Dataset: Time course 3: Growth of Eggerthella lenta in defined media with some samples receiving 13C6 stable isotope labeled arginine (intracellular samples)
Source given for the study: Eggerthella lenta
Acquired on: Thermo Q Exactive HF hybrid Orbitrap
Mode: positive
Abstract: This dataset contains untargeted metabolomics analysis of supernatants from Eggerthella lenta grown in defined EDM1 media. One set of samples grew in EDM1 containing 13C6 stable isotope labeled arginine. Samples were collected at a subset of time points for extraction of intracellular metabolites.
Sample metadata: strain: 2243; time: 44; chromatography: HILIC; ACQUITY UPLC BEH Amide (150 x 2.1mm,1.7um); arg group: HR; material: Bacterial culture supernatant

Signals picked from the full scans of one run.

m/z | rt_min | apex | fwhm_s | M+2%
60.0446 | 7.81 | 2.5e5 | 9 | -
215.1043 | 7.81 | 1.3e5 | 15 | -
243.9424 | 7.81 | 8.2e4 | 10 | -
196.1836 | 7.81 | 7.3e4 | 25 | -
135.1143 | 7.81 | 6.8e4 | 34 | -
132.1082 | 7.81 | 6.1e4 | 8 | -
540.3315 | 7.81 | 5.2e4 | 9 | -
209.0923 | 7.81 | 4.6e4 | 4 | -
213.8674 | 7.81 | 4.4e4 | 8 | -
80.9479 | 7.83 | 5.2e4 | 15 | -
104.0706 | 7.84 | 4.2e5 | 4 | -
88.0758 | 7.84 | 2.2e5 | 22 | -
73.0761 | 7.84 | 8.1e4 | 24 | -
214.1224 | 7.84 | 7.6e4 | 5 | -
134.1177 | 7.84 | 6.6e4 | 30 | -
214.0638 | 7.85 | 1.5e5 | 7 | -
101.0792 | 7.85 | 1.1e5 | 18 | -
162.9071 | 7.85 | 5.7e4 | 21 | -
145.1701 | 7.85 | 4.7e4 | 24 | -
220.1700 | 7.85 | 4.6e4 | 8 | -
214.3123 | 7.85 | 4.5e4 | 12 | -
148.0969 | 7.86 | 4.9e5 | 5 | -
90.0551 | 7.86 | 4.1e5 | 11 | -
214.0324 | 7.86 | 3.5e5 | 30 | -
95.0492 | 7.86 | 2.3e5 | 8 | -
304.8945 | 7.86 | 1.2e5 | 15 | -
164.9301 | 7.86 | 8.0e4 | 18 | -
214.0467 | 7.86 | 4.7e4 | 5 | -
77.0389 | 7.87 | 7.3e5 | 5 | -
133.0853 | 7.87 | 2.7e5 | 5 | -
214.1301 | 7.87 | 6.2e4 | 10 | -
214.1091 | 7.88 | 2.6e5 | 5 | -
214.9774 | 7.88 | 1.1e5 | 13 | -
183.1075 | 7.88 | 1.1e5 | 15 | -
102.0550 | 7.88 | 7.4e4 | 18 | -
231.1029 | 7.88 | 7.3e4 | 12 | -
127.0502 | 7.88 | 6.5e4 | 4 | -
91.0543 | 7.88 | 5.6e4 | 42 | -
213.9754 | 7.88 | 5.1e4 | 7 | -
100.1122 | 7.89 | 1.4e5 | 9 | -
171.1855 | 7.89 | 7.9e4 | 3 | -
195.1548 | 7.90 | 6.8e5 | 7 | -
200.0742 | 7.90 | 4.7e4 | 16 | -
236.1084 | 7.92 | 7.3e4 | 9 | -
132.0961 | 7.93 | 4.5e4 | 8 | -
77.0389 | 7.94 | 6.9e5 | 4 | -
198.1768 | 7.94 | 2.5e5 | 6 | -
107.9669 | 7.94 | 1.2e5 | 24 | -
214.1192 | 7.94 | 1.1e5 | 16 | -
138.9955 | 7.94 | 5.4e4 | 16 | -
196.1803 | 7.95 | 2.0e5 | 43 | -
201.9834 | 7.95 | 9.3e4 | 3 | -
198.1959 | 7.95 | 7.4e4 | 16 | -
60.0446 | 7.97 | 2.8e5 | 9 | -
196.1526 | 7.97 | 7.6e4 | 16 | -
214.0494 | 7.97 | 7.0e4 | 6 | -
116.1070 | 7.97 | 5.5e4 | 43 | -
139.0503 | 7.97 | 4.9e4 | 16 | -
170.1175 | 7.97 | 4.7e4 | 51 | -
77.0389 | 7.98 | 6.6e5 | 6 | -
198.1768 | 7.98 | 2.1e5 | 3 | -
105.0448 | 7.98 | 1.5e5 | 11 | -
124.0758 | 7.98 | 6.6e4 | 9 | -
209.9459 | 7.98 | 5.0e4 | 20 | -
87.0917 | 7.99 | 3.7e5 | 4 | -
134.0602 | 7.99 | 2.6e5 | 9 | -
128.1071 | 7.99 | 5.5e4 | 7 | -
196.1878 | 7.99 | 4.6e4 | 6 | -
214.1120 | 8.00 | 2.5e5 | 3 | -
92.0370 | 8.00 | 1.5e5 | 17 | -
214.0705 | 8.01 | 3.3e5 | 9 | -
214.1486 | 8.01 | 3.2e5 | 16 | -
214.0566 | 8.01 | 8.8e4 | 11 | -
177.1243 | 8.01 | 5.7e4 | 6 | -
132.0769 | 8.02 | 5.4e5 | 3 | -
153.0741 | 8.02 | 2.8e5 | 8 | -
214.0298 | 8.02 | 2.7e5 | 4 | -
105.0448 | 8.02 | 1.3e5 | 2 | -
170.0940 | 8.02 | 8.6e4 | 7 | -
205.0889 | 8.02 | 5.7e4 | 20 | -
196.1178 | 8.02 | 5.3e4 | 4 | -
151.0867 | 8.02 | 5.1e4 | 10 | -
78.0422 | 8.02 | 4.7e4 | 8 | -
106.0499 | 8.02 | 4.7e4 | 11 | -
198.1769 | 8.03 | 2.3e5 | 10 | -
189.1235 | 8.03 | 2.0e5 | 4 | -
169.1057 | 8.03 | 1.2e5 | 8 | -
93.0739 | 8.03 | 9.9e4 | 17 | -
130.1592 | 8.03 | 6.8e4 | 61 | -
158.0350 | 8.03 | 4.8e4 | 12 | -
142.9482 | 8.04 | 9.6e4 | 44 | -
134.0190 | 8.04 | 9.4e4 | 4 | -
77.0373 | 8.04 | 8.7e4 | 6 | -
171.1012 | 8.04 | 5.0e4 | 9 | -
87.0999 | 8.05 | 1.2e5 | 56 | -
217.1293 | 8.05 | 1.0e5 | 3 | -
87.0918 | 8.06 | 3.7e5 | 12 | -
169.1082 | 8.06 | 6.3e4 | 9 | -
158.0195 | 8.06 | 6.2e4 | 23 | -
118.0908 | 8.06 | 5.4e4 | 4 | -
118.0692 | 8.06 | 5.1e4 | 5 | -
159.0267 | 8.06 | 5.0e4 | 18 | -
186.9813 | 8.06 | 5.0e4 | 23 | -
299.2022 | 8.06 | 4.7e4 | 3 | -
60.0446 | 8.07 | 3.2e5 | 5 | -
147.0766 | 8.07 | 9.8e4 | 4 | -
78.0423 | 8.07 | 5.3e4 | 7 | -
143.9592 | 8.07 | 4.9e4 | 44 | -
215.1045 | 8.08 | 9.4e4 | 6 | -
214.9717 | 8.09 | 1.5e5 | 5 | -
213.2130 | 8.09 | 1.4e5 | 5 | -
197.1677 | 8.09 | 9.5e4 | 21 | -
95.0492 | 8.10 | 2.8e5 | 22 | -
196.1616 | 8.10 | 2.2e5 | 21 | -
196.1560 | 8.10 | 8.4e4 | 12 | -
140.9959 | 8.10 | 6.8e4 | 24 | -
119.0856 | 8.10 | 6.6e4 | 32 | -
172.1528 | 8.10 | 6.4e4 | 30 | -
198.1958 | 8.10 | 6.3e4 | 14 | -
241.1006 | 8.11 | 6.2e5 | 8 | -
214.0673 | 8.11 | 2.0e5 | 9 | -
215.0807 | 8.11 | 8.8e4 | 5 | -
214.0449 | 8.11 | 4.8e4 | 10 | -
196.1526 | 8.12 | 6.7e4 | 13 | -
132.1081 | 8.12 | 5.7e4 | 16 | -
139.9881 | 8.12 | 5.3e4 | 23 | -
118.0694 | 8.12 | 4.6e4 | 7 | -
77.0389 | 8.13 | 6.8e5 | 6 | -
231.1109 | 8.13 | 1.1e5 | 4 | -
231.1028 | 8.13 | 6.5e4 | 10 | -
196.2203 | 8.13 | 6.1e4 | 25 | -
159.0264 | 8.13 | 5.5e4 | 4 | -
200.0743 | 8.13 | 4.8e4 | 18 | -
217.0980 | 8.14 | 6.9e4 | 30 | -
102.0550 | 8.15 | 9.7e4 | 10 | -
118.0673 | 8.15 | 5.5e4 | 8 | -
118.0884 | 8.15 | 4.8e4 | 3 | -
129.1023 | 8.16 | 2.1e5 | 6 | -
199.1306 | 8.16 | 8.4e4 | 4 | -
106.0499 | 8.16 | 4.4e4 | 8 | -
77.0389 | 8.17 | 6.4e5 | 2 | -
265.1972 | 8.17 | 1.4e5 | 5 | -
189.1235 | 8.19 | 2.7e5 | 3 | -
293.1184 | 8.19 | 1.3e5 | 3 | -
313.1439 | 8.19 | 8.3e4 | 10 | -
98.0713 | 8.19 | 7.8e4 | 39 | -
434.0836 | 8.19 | 4.1e5 | 5 | 40
202.1064 | 8.19 | 4.0e5 | 3 | -
175.1078 | 8.19 | 3.7e5 | 3 | -
293.0434 | 8.19 | 3.4e5 | 5 | -
146.0272 | 8.19 | 3.4e5 | 4 | -
315.0252 | 8.19 | 2.7e5 | 7 | -
249.0171 | 8.19 | 2.4e5 | 5 | -
175.1192 | 8.19 | 2.3e5 | 7 | -
163.0537 | 8.19 | 2.1e5 | 4 | -
333.1485 | 8.19 | 2.0e5 | 4 | -
204.9909 | 8.19 | 2.0e5 | 5 | -
228.1967 | 8.19 | 1.6e5 | 45 | -
433.0756 | 8.19 | 1.6e5 | 5 | -
179.1214 | 8.19 | 1.3e5 | 2 | -
456.0658 | 8.19 | 1.3e5 | 6 | -
120.4355 | 8.19 | 1.0e5 | 4 | -
607.0609 | 8.19 | 9.8e4 | 5 | -
158.0210 | 8.19 | 9.6e4 | 8 | -
119.6972 | 8.19 | 8.7e4 | 3 | -
213.2072 | 8.19 | 8.4e4 | 14 | -
585.0793 | 8.19 | 6.8e4 | 4 | -
293.9441 | 8.19 | 5.9e4 | 9 | -
214.0399 | 8.19 | 5.8e4 | 4 | -
214.2035 | 8.19 | 5.3e4 | 13 | -
416.0970 | 8.19 | 4.8e4 | 3 | -
438.0791 | 8.19 | 4.6e4 | 3 | -
178.0354 | 8.19 | 4.6e4 | 20 | -
84.0445 | 8.20 | 6.5e5 | 3 | -
412.1017 | 8.20 | 4.4e5 | 5 | 26
70.0653 | 8.20 | 3.8e5 | 11 | -
60.0446 | 8.20 | 3.1e5 | 10 | -
112.0870 | 8.20 | 2.8e5 | 3 | -
411.0937 | 8.20 | 2.7e5 | 4 | -
61.0399 | 8.20 | 1.7e5 | 40 | -
143.0511 | 8.20 | 1.5e5 | 3 | -
304.0362 | 8.20 | 1.3e5 | 3 | -
133.0973 | 8.20 | 1.3e5 | 5 | -
196.1001 | 8.20 | 8.4e4 | 3 | -
119.0856 | 8.20 | 7.4e4 | 9 | -
119.6949 | 8.20 | 7.4e4 | 3 | -
304.9576 | 8.20 | 7.2e4 | 5 | -
292.0355 | 8.20 | 6.8e4 | 4 | -
95.0604 | 8.20 | 6.7e4 | 5 | -
97.0761 | 8.20 | 6.2e4 | 8 | -
111.0554 | 8.20 | 5.6e4 | 25 | -
139.0503 | 8.20 | 5.3e4 | 16 | -
132.0656 | 8.20 | 4.4e4 | 16 | -
115.0867 | 8.21 | 6.7e5 | 15 | -
176.1033 | 8.21 | 2.0e5 | 6 | -
159.0765 | 8.21 | 1.0e5 | 5 | -
103.0525 | 8.21 | 7.2e4 | 5 | -
282.9755 | 8.21 | 6.3e4 | 4 | -
391.0202 | 8.21 | 5.9e4 | 5 | -
148.1122 | 8.21 | 4.9e4 | 16 | -
